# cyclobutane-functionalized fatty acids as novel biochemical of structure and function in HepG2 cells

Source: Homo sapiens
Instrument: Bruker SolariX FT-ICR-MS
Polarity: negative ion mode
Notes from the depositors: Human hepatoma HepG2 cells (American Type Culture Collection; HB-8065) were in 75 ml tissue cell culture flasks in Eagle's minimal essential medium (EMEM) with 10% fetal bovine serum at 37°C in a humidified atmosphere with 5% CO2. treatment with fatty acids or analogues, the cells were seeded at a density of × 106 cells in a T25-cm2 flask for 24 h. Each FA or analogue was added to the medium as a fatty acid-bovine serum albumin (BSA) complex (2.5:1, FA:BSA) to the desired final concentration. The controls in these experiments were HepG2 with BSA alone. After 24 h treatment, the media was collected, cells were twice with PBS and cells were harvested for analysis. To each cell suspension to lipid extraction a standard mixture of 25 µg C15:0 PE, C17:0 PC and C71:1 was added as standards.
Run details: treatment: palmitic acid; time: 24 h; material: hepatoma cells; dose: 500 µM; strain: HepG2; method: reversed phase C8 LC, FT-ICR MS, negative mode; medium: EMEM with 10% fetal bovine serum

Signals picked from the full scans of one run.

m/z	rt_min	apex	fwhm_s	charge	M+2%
449.144	10.97	4.7e5	17	-	-
449.144	11.49	4.1e5	17	-	-
499.164	12.70	3.3e5	11	-	-
431.179	12.72	2.9e5	11	-	-
450.257	16.13	3.3e5	10	-	-
828.555	16.25	4.5e5	7	-	-
806.572	16.26	7.4e5	15	-	-
500.271	16.26	4.5e5	10	1	-
777.530	16.26	1.6e5	36	-	-
832.587	16.28	2.8e5	21	1	-
219.174	16.29	4.4e5	4	-	-
802.541	16.29	2.2e5	22	1	-
325.182	16.31	1.5e5	13	-	-
299.199	16.34	4.7e5	5	-	-
804.557	16.34	1.6e5	16	-	-
829.559	16.37	1.9e5	30	-	-
599.400	16.38	3.8e5	10	1	-
299.199	16.40	9.2e5	12	1	-
776.526	16.40	3.7e5	15	-	-
1060.758	16.40	1.7e5	11	-	-
854.569	16.41	1.7e5	21	-	-
639.430	16.56	6.8e5	11	1	15
339.230	16.57	5.7e5	5	-	-
679.460	16.62	2.8e5	6	1	-
340.233	16.63	2.1e5	10	-	-
538.307	17.05	2.7e5	16	-	-
833.590	17.53	1.4e5	24	-	-
452.272	17.63	1.8e6	12	1	3
491.289	17.93	2.8e5	11	1	-
478.287	18.01	1.0e6	12	1	-
301.215	18.14	1.8e5	21	-	-
599.310	18.20	1.9e5	13	-	-
443.290	18.37	5.8e5	11	1	-
375.271	18.67	2.8e5	6	-	-
395.291	18.76	2.2e5	10	-	-
504.196	18.81	1.9e5	8	-	-
829.558	18.90	1.7e5	75	-	-
401.287	18.96	1.5e5	12	-	-
777.530	19.23	1.8e5	90	-	-
540.322	19.32	1.4e6	21	-	-
790.542	19.35	3.3e5	57	-	-
541.326	19.40	4.1e5	17	-	-
802.541	19.40	2.1e5	66	1	-
791.545	19.41	1.6e5	70	-	-
776.526	19.43	3.5e5	145	-	-
480.303	19.46	1.4e6	11	1	-
854.570	19.47	1.8e5	96	1	-
832.587	19.68	3.2e5	65	-	-
301.251	19.68	1.7e5	11	-	-
465.295	19.73	1.7e5	8	-	-
566.337	19.76	3.5e5	46	1	-
255.231	19.79	5.3e5	5	1	-
511.466	19.82	2.3e5	7	-	-
281.247	20.02	7.4e5	5	-	-
563.495	20.08	1.8e5	5	1	-
281.247	20.10	9.8e5	7	1	-
465.298	20.17	2.0e5	13	-	-
808.579	20.19	2.2e5	82	-	-
833.590	20.40	1.8e5	61	-	-
806.573	20.52	1.3e6	198	-	-
807.576	20.74	7.3e5	189	-	-
501.307	20.91	3.5e5	14	1	-
283.262	21.25	3.5e5	6	-	-
1042.808	21.33	1.7e5	13	-	-
283.262	21.34	5.1e5	7	-	-
831.574	21.43	5.7e5	56	-	-
806.556	21.53	4.3e5	77	1	-
268.203	21.55	2.1e5	82	3	-
777.530	21.58	1.6e5	9	-	-
805.540	21.58	1.6e5	52	-	-
775.579	21.62	1.9e5	30	-	-
779.546	21.65	3.2e5	27	1	-
297.278	21.77	7.5e5	3	-	-
297.278	21.83	1.4e6	5	-	-
298.281	21.92	1.2e6	5	-	-
297.278	21.97	7.7e6	6	-	-
1059.842	21.97	2.7e5	12	-	-
198.529	21.98	4.9e5	5	-	-
1030.809	22.00	2.2e5	11	1	-
297.278	22.01	1.0e7	7	1	3
595.557	22.03	1.0e7	8	1	9
1056.823	22.03	1.1e6	13	1	-
198.529	22.03	6.0e5	4	3	-
1082.836	22.03	2.0e5	15	1	-
297.789	22.03	1.6e5	7	-	-
297.279	22.24	4.8e5	5	-	-
808.579	22.30	1.8e5	16	-	-
824.525	22.31	1.6e5	40	-	-
719.519	22.37	2.3e5	33	1	-
805.540	22.40	1.7e5	43	-	-
832.574	22.43	1.7e5	39	-	-
268.203	22.45	2.2e5	45	3	-
775.579	22.46	1.8e5	36	-	-
832.590	22.51	1.7e5	35	-	-
804.537	22.55	3.3e5	47	-	-
804.576	22.57	2.8e5	46	1	-
804.526	22.58	1.4e5	39	-	-
805.560	22.60	2.0e6	44	1	-
778.542	22.63	7.8e5	41	-	-
830.571	22.64	1.0e6	45	1	-
804.556	22.65	3.8e6	46	-	-
779.545	22.71	3.6e5	41	-	-
745.533	22.73	2.5e5	27	-	-
1565.074	22.79	1.4e5	13	-	-
793.483	23.13	1.4e5	10	-	-
819.498	23.19	4.1e5	9	1	-
824.524	23.31	1.5e5	8	-	-
776.513	23.33	1.7e5	39	-	-
749.500	23.37	2.4e5	38	-	-
956.534	23.40	1.7e5	9	1	-
881.495	23.43	4.7e5	10	1	-
831.574	23.45	4.1e5	101	1	-
774.511	23.48	1.1e6	48	1	-
748.497	23.49	4.3e5	42	-	-
719.471	23.51	1.6e5	7	-	-
907.509	23.52	3.0e5	12	1	-
804.537	23.54	2.2e5	81	-	-
806.558	23.55	2.9e5	49	-	-
831.482	23.57	1.9e5	7	1	-
745.486	23.58	4.8e5	10	1	-
779.545	23.58	3.4e5	73	-	-
804.576	23.58	1.8e5	80	-	-
797.515	23.72	2.7e5	10	-	-
857.496	23.73	4.4e6	9	1	16
285.852	23.75	2.5e5	10	3	-
807.483	23.79	5.9e5	15	1	12
883.510	23.83	3.7e6	10	1	16
294.524	23.85	1.9e5	10	3	-
806.478	23.86	5.6e5	13	-	-
833.497	23.88	1.9e6	13	1	14
832.493	23.97	5.3e5	14	-	-
845.497	24.00	1.7e5	7	1	-
807.576	24.03	3.1e5	68	-	-
760.475	24.06	6.3e5	12	1	-
719.472	24.07	1.8e5	7	-	-
851.541	24.09	2.3e5	39	-	-
871.511	24.10	2.4e5	11	-	-
746.489	24.12	1.7e5	13	-	-
850.538	24.13	3.3e5	39	-	-
745.486	24.16	3.6e5	12	-	-
909.525	24.22	8.9e5	13	1	-
782.479	24.24	7.9e5	12	1	12
747.502	24.25	5.4e5	9	1	-
710.461	24.27	3.1e5	13	-	-
801.529	24.27	2.6e5	22	-	-
773.516	24.31	8.0e5	10	1	-
732.450	24.31	1.5e5	16	-	-
808.494	24.33	3.6e5	22	-	-
732.466	24.34	1.9e6	15	1	12
859.511	24.37	5.0e6	10	1	14
922.585	24.37	7.4e5	9	1	19
286.524	24.37	2.7e5	10	3	-
554.470	24.39	1.9e5	8	-	-
876.581	24.40	1.5e5	10	-	-
809.498	24.42	2.6e5	27	-	-
733.534	24.42	2.5e5	49	-	-
581.488	24.42	1.4e5	9	-	-
245.507	24.43	1.6e5	13	3	-
736.476	24.45	3.0e6	12	1	12
1623.975	24.45	1.5e5	10	-	-
295.196	24.46	6.5e5	7	-	-
580.485	24.48	3.4e5	9	-	-
1771.988	24.52	3.0e5	7	1	63
885.526	24.54	1.6e7	11	1	15
758.481	24.54	9.7e5	17	1	17
295.196	24.54	9.2e5	7	3	-
1721.993	24.54	3.7e5	7	1	49
442.786	24.54	2.2e5	11	2	-
835.513	24.55	4.2e6	11	1	12
1645.051	24.55	1.7e5	12	1	98
760.541	24.57	4.6e5	11	1	-
278.523	24.57	2.4e5	11	3	-
1747.999	24.57	1.7e5	15	1	-
953.509	24.58	1.6e5	16	-	-
686.463	24.61	1.8e6	13	1	11
899.541	24.61	1.5e5	12	-	-
906.591	24.63	2.8e5	9	1	-
861.527	24.64	5.6e6	13	1	15
287.196	24.64	3.0e5	13	3	-
864.536	24.67	2.3e5	12	-	-
785.498	24.69	4.5e5	14	1	-
696.284	24.70	2.1e5	13	-	-
712.477	24.76	1.1e6	19	1	16
873.526	24.76	7.7e5	9	1	20
784.495	24.76	6.8e5	33	-	-
744.547	24.78	4.5e5	11	1	-
806.558	24.78	2.0e5	13	-	-
568.485	24.79	2.5e5	5	-	-
911.540	24.81	9.5e5	8	1	-
721.487	24.81	2.9e5	10	1	-
609.463	24.81	1.6e5	9	-	-
659.453	24.82	2.4e5	7	1	-
278.188	24.82	1.4e5	14	3	-
747.502	24.84	2.1e6	12	1	13
834.486	24.84	2.2e5	14	-	-
834.529	24.84	2.0e5	14	1	-
563.332	24.84	1.8e5	11	-	-
899.540	24.85	1.5e5	11	-	-
834.508	24.88	2.5e6	13	-	-
773.516	24.89	2.0e5	14	-	-
